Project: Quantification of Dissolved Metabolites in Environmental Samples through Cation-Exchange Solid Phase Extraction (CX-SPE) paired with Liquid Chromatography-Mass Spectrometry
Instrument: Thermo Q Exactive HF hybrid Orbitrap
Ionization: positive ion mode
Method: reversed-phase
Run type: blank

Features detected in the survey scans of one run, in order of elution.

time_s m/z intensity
55 204.066 1.2e5
55 185.092 1.1e5
55 211.033 1.1e5
55 279.032 1.1e5
55 101.520 1.0e5
55 204.087 1.0e5
55 168.066 9.8e4
55 97.076 9.6e4
55 194.081 9.3e4
55 267.080 9.2e4
55 200.128 9.2e4
55 209.020 8.5e4
55 157.097 8.1e4
55 345.007 7.4e4
55 280.991 6.8e4
55 387.065 6.1e4
55 186.055 5.4e4
55 208.097 5.3e4
55 173.092 3.1e5
55 276.034 3.1e5
55 116.522 3.1e5
55 98.012 3.1e5
55 397.025 3.0e5
55 242.020 2.9e5
55 477.044 2.9e5
55 482.001 2.9e5
55 324.084 2.8e5
55 213.019 2.8e5
55 399.092 2.8e5
55 99.031 2.6e5
55 115.047 2.5e5
55 115.038 2.5e5
55 207.012 2.4e5
55 243.044 2.4e5
55 248.038 2.3e5
55 208.061 2.2e5
55 219.044 2.0e5
55 219.004 2.0e5
55 398.086 1.9e5
55 255.052 1.9e5
55 161.006 1.9e5
55 201.026 1.9e5
55 156.066 1.9e5
55 318.067 1.8e5
55 199.108 1.7e5
55 113.028 1.7e5
55 396.018 1.6e5
55 118.521 1.6e5
55 222.113 1.4e5
55 232.036 1.3e5
55 176.538 1.3e5
55 200.994 1.2e5
55 245.981 1.2e5
55 444.069 1.2e5
55 122.535 1.2e5
55 317.060 1.1e5
55 213.925 1.0e5
55 295.051 1.0e5
55 254.046 1.0e5
55 236.016 1.0e5
55 263.003 9.7e4
55 522.015 9.7e4
55 209.045 9.5e4
55 239.986 9.0e4
55 115.029 9.0e4
55 184.028 8.9e4
55 137.035 8.8e4
55 113.035 8.7e4
55 374.089 8.1e4
55 232.061 8.1e4
55 235.008 7.9e4
55 235.169 7.8e4
55 191.034 7.1e4
55 148.039 6.6e4
55 187.108 5.1e4
55 142.547 3.4e5
55 222.984 2.0e5
55 162.546 1.9e5
55 154.086 1.4e5
55 241.014 1.3e5
55 185.034 1.2e5
55 99.008 1.2e5
55 217.998 9.3e4
55 300.000 8.4e4
55 443.057 6.7e4
56 152.057 2.1e5
56 108.081 2.0e5
56 154.048 1.9e5
56 131.540 8.3e4
56 228.575 7.5e4
56 154.055 7.4e4
56 107.050 3.2e5
56 172.058 3.0e5
56 235.049 2.1e5
56 97.029 1.3e5
56 150.076 9.4e4
56 118.123 8.7e4
56 115.539 8.1e4
56 150.091 8.0e4
56 143.048 5.7e4
